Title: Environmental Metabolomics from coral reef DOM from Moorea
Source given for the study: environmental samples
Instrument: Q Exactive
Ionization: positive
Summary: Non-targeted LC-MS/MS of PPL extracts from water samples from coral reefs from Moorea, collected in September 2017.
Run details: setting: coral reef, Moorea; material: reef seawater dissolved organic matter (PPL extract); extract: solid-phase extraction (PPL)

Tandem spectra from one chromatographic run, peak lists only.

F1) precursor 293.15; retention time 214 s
m/z (Th):
83.049; 84.081; 85.029; 86.060; 86.097; 110.071; 120.081; 129.103; 134.080; 136.076; 140.071; 142.087; 146.081; 152.070; 165.055; 188.107; 204.139; 230.118; 233.131; 243.114; 247.146; 248.129; 261.088; 261.124; 275.105; 275.139; 276.123; 293.151
rel. int.:
1; 5; 2; 3; 4; 1; 10; 2; 6; 3; 2; 1; 22; 1; 1; 1; 3; 1; 2; 3; 3; 4; 2; 5; 2; 19; 2; 100

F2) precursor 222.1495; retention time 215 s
m/z (Th):
82.066; 84.081; 91.054; 94.065; 99.044; 108.081; 120.081; 121.084; 122.097; 134.097; 148.112; 150.092; 162.092; 162.128; 163.076; 172.088; 176.107; 176.143; 179.107; 181.106; 190.086; 190.123; 194.118; 204.060; 204.101; 204.139; 208.097; 222.149
rel. int.:
2; 2; 2; 7; 2; 7; 2; 2; 3; 2; 2; 7; 3; 3; 8; 2; 3; 3; 4; 2; 5; 6; 10; 2; 3; 15; 6; 100

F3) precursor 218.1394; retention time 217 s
m/z (Th):
84.045; 85.065; 88.040; 102.055; 116.071; 134.081; 140.107; 168.102; 186.113; 200.128
rel. int.:
4; 29; 19; 30; 48; 100; 3; 6; 10; 50

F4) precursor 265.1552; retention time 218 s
m/z (Th):
98.060; 105.070; 122.097; 144.066; 219.151; 229.134; 233.130; 234.113; 247.145; 265.155
rel. int.:
43; 100; 60; 31; 3; 7; 3; 36; 5; 43

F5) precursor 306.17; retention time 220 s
m/z (Th):
81.070; 84.045; 84.081; 86.060; 86.097; 96.081; 102.055; 110.071; 119.086; 120.081; 129.102; 143.086; 173.060; 177.091; 200.143; 205.086; 214.087; 228.139; 232.133; 246.151; 256.134; 260.165; 273.137; 274.110; 274.144; 288.126; 288.159; 306.170
rel. int.:
1; 1; 3; 1; 4; 11; 1; 2; 2; 2; 2; 1; 2; 1; 1; 3; 2; 7; 1; 1; 10; 4; 1; 1; 18; 1; 14; 100

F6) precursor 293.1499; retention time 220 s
m/z (Th):
84.045; 84.081; 86.097; 120.081; 129.102; 131.071; 136.076; 138.092; 145.086; 159.117; 161.096; 163.087; 176.107; 187.111; 216.103; 220.098; 230.119; 233.130; 243.114; 244.097; 247.147; 248.128; 261.124; 261.159; 275.107; 275.139; 276.123; 293.151
rel. int.:
2; 5; 6; 4; 2; 2; 4; 4; 2; 2; 2; 3; 2; 2; 3; 2; 2; 4; 4; 2; 3; 8; 16; 2; 3; 13; 4; 100

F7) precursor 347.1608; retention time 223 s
m/z (Th):
84.081; 86.097; 116.071; 129.103; 241.098; 242.105; 255.115; 283.108; 287.139; 315.134; 347.162
rel. int.:
5; 6; 3; 4; 17; 6; 4; 5; 5; 100; 49

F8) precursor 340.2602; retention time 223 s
m/z (Th):
84.081; 86.097; 96.081; 98.060; 110.071; 113.108; 114.092; 115.039; 120.081; 129.102; 130.087; 139.039; 153.055; 155.034; 181.050; 183.149; 209.165; 223.060; 226.192; 227.141; 227.176; 280.882; 308.110; 322.131; 322.165; 322.249; 323.115; 340.258
rel. int.:
8; 12; 22; 4; 4; 11; 23; 4; 5; 6; 7; 9; 5; 5; 7; 4; 49; 5; 6; 8; 22; 5; 4; 6; 4; 100; 4; 96

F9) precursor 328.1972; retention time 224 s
m/z (Th):
89.060; 117.055; 133.086; 161.081; 177.112; 311.170
rel. int.:
27; 100; 16; 7; 5; 12

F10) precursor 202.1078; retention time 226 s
m/z (Th):
96.045; 100.039; 100.076; 107.086; 114.055; 128.071; 142.050; 142.087; 143.071; 156.066; 160.097; 167.107; 170.082; 202.107
rel. int.:
12; 18; 12; 6; 14; 27; 5; 100; 3; 10; 67; 13; 29; 9

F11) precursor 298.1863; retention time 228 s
m/z (Th):
87.044; 89.060; 99.044; 117.055; 131.071; 133.086; 161.081; 175.097; 249.134; 281.160
rel. int.:
34; 23; 100; 14; 16; 12; 14; 3; 12; 16

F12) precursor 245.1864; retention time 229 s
m/z (Th):
81.070; 83.050; 84.081; 86.097; 93.070; 97.065; 98.060; 100.076; 101.060; 111.044; 115.076; 115.087; 121.065; 125.060; 129.055; 130.087; 132.102; 157.101; 167.071; 171.117; 185.097; 196.134; 213.160; 215.985; 227.118; 227.177; 228.159; 245.187
rel. int.:
4; 7; 4; 80; 4; 6; 4; 6; 7; 14; 51; 20; 4; 4; 5; 6; 100; 4; 4; 4; 4; 4; 4; 7; 5; 5; 6; 23

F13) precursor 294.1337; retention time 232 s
m/z (Th):
84.045; 84.081; 86.097; 88.076; 110.071; 115.076; 120.081; 129.103; 174.091; 180.102; 188.071; 188.107; 202.086; 216.102; 220.132; 230.045; 230.081; 234.112; 234.149; 244.097; 248.127; 248.166; 262.073; 262.107; 276.123; 276.160; 276.196; 294.134
rel. int.:
6; 14; 31; 7; 6; 9; 34; 9; 8; 21; 8; 9; 12; 10; 5; 6; 8; 13; 5; 8; 12; 5; 5; 93; 47; 8; 9; 100

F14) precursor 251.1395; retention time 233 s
m/z (Th):
102.055; 105.070; 117.055; 120.081; 121.065; 122.097; 163.076; 180.102; 191.118; 219.114; 237.051; 251.140
rel. int.:
4; 6; 9; 94; 3; 3; 5; 100; 23; 3; 3; 17

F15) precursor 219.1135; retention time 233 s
m/z (Th):
132.081; 159.092; 160.076; 177.103; 201.103; 219.114
rel. int.:
6; 66; 100; 39; 17; 13

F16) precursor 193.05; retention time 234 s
m/z (Th):
83.086; 88.022; 105.070; 119.086; 122.009; 133.065; 147.081; 176.020; 193.049
rel. int.:
16; 100; 4; 3; 70; 5; 4; 21; 3

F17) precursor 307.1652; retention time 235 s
m/z (Th):
84.081; 86.097; 120.081; 129.102; 136.076; 140.071; 146.060; 162.092; 169.134; 173.096; 188.071; 205.098; 213.124; 220.097; 227.140; 233.130; 247.107; 247.145; 248.128; 257.128; 260.119; 261.122; 275.104; 275.139; 289.118; 289.155; 290.139; 307.166
rel. int.:
7; 6; 4; 3; 3; 3; 5; 4; 9; 2; 7; 4; 19; 11; 3; 10; 3; 5; 43; 2; 5; 2; 6; 13; 6; 11; 3; 100

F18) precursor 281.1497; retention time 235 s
m/z (Th):
84.045; 84.081; 86.097; 89.060; 117.055; 120.081; 121.065; 133.086; 135.081; 163.076; 180.102; 221.129; 249.125; 263.140; 264.123; 281.151
rel. int.:
7; 3; 5; 10; 4; 72; 3; 3; 3; 5; 100; 14; 7; 7; 4; 33

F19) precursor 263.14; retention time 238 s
m/z (Th):
88.039; 144.081; 154.065; 158.097; 160.076; 168.081; 172.076; 174.092; 186.092; 196.076; 202.086; 214.086; 216.102; 228.102; 245.129; 246.113; 263.139
rel. int.:
7; 47; 7; 89; 7; 26; 64; 8; 10; 12; 10; 16; 6; 28; 19; 100; 25

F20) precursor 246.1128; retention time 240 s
m/z (Th):
86.097; 98.060; 111.044; 112.076; 127.075; 140.071; 144.081; 155.070; 158.060; 168.081; 169.086; 172.076; 172.098; 174.091; 182.081; 186.055; 186.091; 186.149; 188.071; 196.076; 214.087; 216.102; 218.082; 228.078; 228.103; 228.177; 229.108; 246.113
rel. int.:
12; 10; 9; 15; 10; 17; 100; 12; 10; 26; 11; 97; 10; 9; 54; 18; 10; 22; 9; 21; 29; 8; 47; 9; 16; 7; 15; 59

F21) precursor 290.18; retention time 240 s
m/z (Th):
75.044; 88.022; 97.076; 119.994; 128.017; 141.048; 144.081; 154.020; 169.043; 258.073; 290.176
rel. int.:
2; 53; 2; 7; 4; 7; 16; 3; 28; 18; 100

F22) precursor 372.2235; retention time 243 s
m/z (Th):
89.060; 117.055; 133.086; 161.081; 177.112; 355.197
rel. int.:
31; 100; 22; 10; 5; 9

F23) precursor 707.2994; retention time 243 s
m/z (Th):
84.045; 86.097; 96.044; 98.060; 116.071; 126.055; 138.055; 144.066; 168.066; 176.092; 186.076; 204.087; 301.139; 319.150; 329.135; 504.221
rel. int.:
11; 3; 4; 4; 14; 30; 100; 32; 39; 57; 33; 33; 31; 10; 35; 4

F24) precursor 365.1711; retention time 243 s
m/z (Th):
84.045; 84.081; 86.097; 116.071; 120.081; 129.102; 136.076; 182.082; 213.125; 228.089; 241.096; 255.110; 260.115; 261.124; 273.120; 283.106; 287.138; 301.115; 305.149; 315.134; 319.121; 329.139; 333.107; 333.144; 347.121; 347.160; 348.146; 365.171
rel. int.:
3; 7; 10; 2; 2; 6; 3; 2; 2; 2; 3; 2; 4; 3; 4; 2; 4; 3; 4; 12; 2; 2; 3; 22; 3; 23; 2; 100

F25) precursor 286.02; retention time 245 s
m/z (Th):
86.097; 100.039; 102.055; 110.939; 132.066; 138.092; 160.044; 160.061; 166.087; 177.999; 182.031; 182.960; 192.015; 226.003; 238.021; 240.018
rel. int.:
5; 4; 16; 100; 5; 3; 3; 18; 3; 11; 3; 6; 22; 13; 5; 7

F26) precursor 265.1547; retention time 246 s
m/z (Th):
84.045; 84.081; 86.097; 105.070; 107.086; 120.081; 122.097; 129.102; 133.101; 144.066; 145.101; 149.024; 149.108; 157.134; 159.081; 159.117; 173.096; 187.112; 205.086; 205.137; 219.099; 220.134; 233.056; 233.096; 233.129; 247.143; 248.128; 265.155
rel. int.:
12; 17; 36; 46; 7; 10; 28; 30; 7; 7; 7; 7; 9; 10; 8; 9; 8; 6; 6; 14; 7; 8; 6; 8; 18; 9; 31; 100

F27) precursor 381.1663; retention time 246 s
m/z (Th):
86.097; 130.065; 144.081; 156.081; 160.076; 168.081; 170.060; 174.092; 182.060; 183.092; 184.076; 202.086; 212.071; 216.102; 219.114; 243.113; 244.097; 258.113; 261.124; 276.123; 285.123; 294.134; 345.143; 346.129; 349.139; 363.155; 364.139; 381.166
rel. int.:
11; 25; 46; 100; 16; 14; 32; 16; 16; 17; 32; 48; 13; 25; 11; 94; 67; 36; 30; 39; 12; 23; 15; 25; 11; 22; 29; 82

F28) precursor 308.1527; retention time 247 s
m/z (Th):
87.026; 88.039; 91.054; 93.070; 95.086; 107.086; 109.101; 111.081; 119.086; 122.027; 125.096; 135.081; 137.096; 141.073; 155.107; 169.068; 169.122; 171.084; 187.079; 187.133; 219.105; 230.118; 258.113; 273.115; 276.122; 290.142; 291.126; 308.151
rel. int.:
4; 14; 7; 13; 26; 6; 27; 14; 26; 5; 10; 5; 90; 25; 100; 32; 31; 4; 38; 10; 24; 5; 15; 4; 7; 11; 13; 30

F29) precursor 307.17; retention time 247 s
m/z (Th):
86.096; 229.135; 257.129; 261.160; 274.130; 275.105; 275.139; 289.155; 307.166
rel. int.:
3; 9; 3; 7; 2; 2; 15; 72; 100

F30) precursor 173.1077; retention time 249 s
m/z (Th):
106.065; 130.065; 131.073; 132.081; 142.065; 144.081; 146.097; 156.081; 158.084; 173.107
rel. int.:
2; 6; 2; 1; 1; 24; 19; 4; 23; 100

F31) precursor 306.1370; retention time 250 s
m/z (Th):
76.022; 79.055; 81.070; 107.086; 111.044; 122.027; 125.096; 135.081; 139.058; 153.091; 157.068; 171.102; 185.063; 185.117; 217.090; 306.136
rel. int.:
4; 10; 5; 100; 6; 39; 8; 10; 6; 14; 8; 36; 30; 24; 25; 15

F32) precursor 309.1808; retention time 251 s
m/z (Th):
84.081; 86.097; 119.049; 136.076; 137.060; 147.044; 173.038; 179.070; 192.102; 196.097; 217.136; 231.093; 235.145; 250.168; 277.120; 277.155; 291.134; 291.170; 309.181
rel. int.:
3; 100; 4; 32; 12; 4; 4; 36; 8; 70; 5; 3; 6; 6; 9; 9; 4; 3; 55

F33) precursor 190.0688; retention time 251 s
m/z (Th):
130.065; 143.073; 144.081; 172.955; 174.037; 175.045; 190.068
rel. int.:
6; 19; 9; 3; 5; 100; 75

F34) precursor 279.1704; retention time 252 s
m/z (Th):
86.097; 98.060; 105.070; 120.081; 122.097; 158.081; 247.143; 248.128; 279.170
rel. int.:
11; 20; 31; 100; 18; 14; 6; 10; 22

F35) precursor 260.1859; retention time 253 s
m/z (Th):
85.029; 99.044; 201.112; 260.186
rel. int.:
5; 100; 11; 23

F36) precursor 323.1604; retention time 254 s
m/z (Th):
84.045; 84.081; 86.097; 98.060; 104.071; 116.071; 120.081; 136.076; 144.066; 158.082; 159.066; 171.117; 176.092; 180.102; 186.092; 190.087; 203.107; 217.085; 246.113; 250.107; 259.134; 263.139; 278.139; 291.095; 291.134; 305.147; 306.134; 323.160
rel. int.:
16; 7; 16; 11; 5; 23; 100; 4; 39; 8; 5; 4; 77; 17; 6; 4; 4; 4; 4; 5; 4; 8; 4; 6; 17; 12; 5; 44

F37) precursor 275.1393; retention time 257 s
m/z (Th):
81.070; 84.081; 86.097; 101.060; 102.091; 105.070; 109.065; 111.044; 120.081; 122.060; 123.080; 129.055; 129.102; 141.055; 151.076; 155.071; 159.117; 161.097; 173.129; 188.107; 198.113; 202.123; 204.139; 215.082; 230.118; 232.134; 243.113; 275.139
rel. int.:
7; 12; 21; 8; 7; 7; 7; 16; 10; 12; 8; 11; 6; 6; 7; 6; 10; 6; 7; 9; 6; 6; 11; 13; 25; 7; 13; 100

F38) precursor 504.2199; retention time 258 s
m/z (Th):
84.045; 86.097; 96.044; 98.060; 116.071; 126.055; 138.055; 143.118; 144.066; 158.082; 159.065; 168.066; 176.092; 186.076; 187.144; 254.150; 258.098; 301.139; 319.151; 329.135
rel. int.:
12; 8; 6; 5; 28; 15; 100; 4; 42; 5; 4; 32; 74; 26; 3; 5; 5; 46; 4; 19

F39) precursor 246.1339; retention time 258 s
m/z (Th):
86.060; 87.044; 96.044; 100.039; 100.076; 101.060; 114.055; 115.039; 115.075; 132.066; 132.102; 142.050; 144.102; 154.086; 155.070; 156.066; 169.086; 172.097; 174.076; 182.081; 186.113; 187.097; 200.092; 204.124; 214.108; 246.131
rel. int.:
4; 5; 6; 26; 53; 3; 8; 40; 69; 13; 4; 18; 6; 29; 12; 7; 4; 13; 3; 27; 10; 6; 4; 6; 100; 8

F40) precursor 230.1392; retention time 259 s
m/z (Th):
88.076; 111.044; 115.075; 170.118; 198.113; 230.138
rel. int.:
19; 5; 4; 70; 100; 15

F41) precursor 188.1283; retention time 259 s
m/z (Th):
104.071; 111.081; 114.128; 125.096; 128.107; 156.102; 188.128
rel. int.:
4; 3; 12; 4; 98; 100; 6

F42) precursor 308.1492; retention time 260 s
m/z (Th):
202.122; 216.102; 230.118; 244.097; 258.112; 262.144; 276.123; 290.139; 308.149
rel. int.:
3; 6; 27; 5; 6; 10; 17; 100; 84

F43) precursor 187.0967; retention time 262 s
m/z (Th):
87.044; 101.023; 115.039; 127.075; 187.097
rel. int.:
14; 8; 100; 3; 25

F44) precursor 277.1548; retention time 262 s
m/z (Th):
120.081; 130.086; 157.076; 277.154
rel. int.:
39; 100; 4; 22

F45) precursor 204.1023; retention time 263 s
m/z (Th):
75.044; 130.065; 204.102
rel. int.:
19; 100; 54

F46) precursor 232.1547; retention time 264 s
m/z (Th):
86.097; 112.112; 116.071; 158.118; 172.133; 232.153
rel. int.:
4; 21; 7; 5; 100; 6

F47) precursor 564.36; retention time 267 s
m/z (Th):
84.081; 86.097; 87.044; 89.060; 120.081; 129.102; 131.071; 133.086; 144.066; 165.018; 176.038; 177.112; 187.006; 193.064; 197.045; 221.139; 261.043; 282.043; 547.332
rel. int.:
4; 5; 11; 100; 3; 4; 4; 71; 3; 3; 4; 22; 5; 5; 4; 3; 6; 11; 7

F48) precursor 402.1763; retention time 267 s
m/z (Th):
84.045; 84.081; 86.097; 116.071; 120.081; 129.102; 215.107; 243.102; 245.117; 247.096; 261.113; 275.128; 289.107; 303.122; 307.118; 317.102; 321.097; 321.134; 325.129; 335.113; 339.108; 339.145; 349.129; 349.166; 353.124; 367.101; 367.139; 385.151
rel. int.:
31; 45; 82; 33; 33; 34; 32; 28; 31; 28; 31; 32; 50; 43; 50; 31; 32; 67; 27; 41; 33; 50; 72; 26; 42; 31; 100; 40

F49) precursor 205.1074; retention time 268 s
m/z (Th):
87.044; 101.060; 105.055; 115.039; 119.070; 131.069; 131.086; 145.101; 148.062; 149.067; 159.117
rel. int.:
100; 95; 7; 25; 46; 3; 4; 6; 10; 13; 4

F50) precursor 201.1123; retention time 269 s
m/z (Th):
81.070; 83.049; 95.086; 101.060; 109.101; 111.044; 123.081; 129.055; 137.096; 141.055; 147.065; 155.107; 169.050; 183.102; 184.112; 201.112
rel. int.:
3; 27; 5; 83; 4; 100; 5; 82; 3; 4; 38; 5; 3; 7; 12; 84

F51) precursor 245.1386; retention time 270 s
m/z (Th):
83.049; 85.029; 95.086; 101.060; 111.044; 123.081; 129.055; 141.091; 147.065; 158.097; 169.086; 187.097; 227.129; 245.139
rel. int.:
25; 5; 7; 49; 100; 5; 59; 5; 15; 6; 19; 31; 4; 73
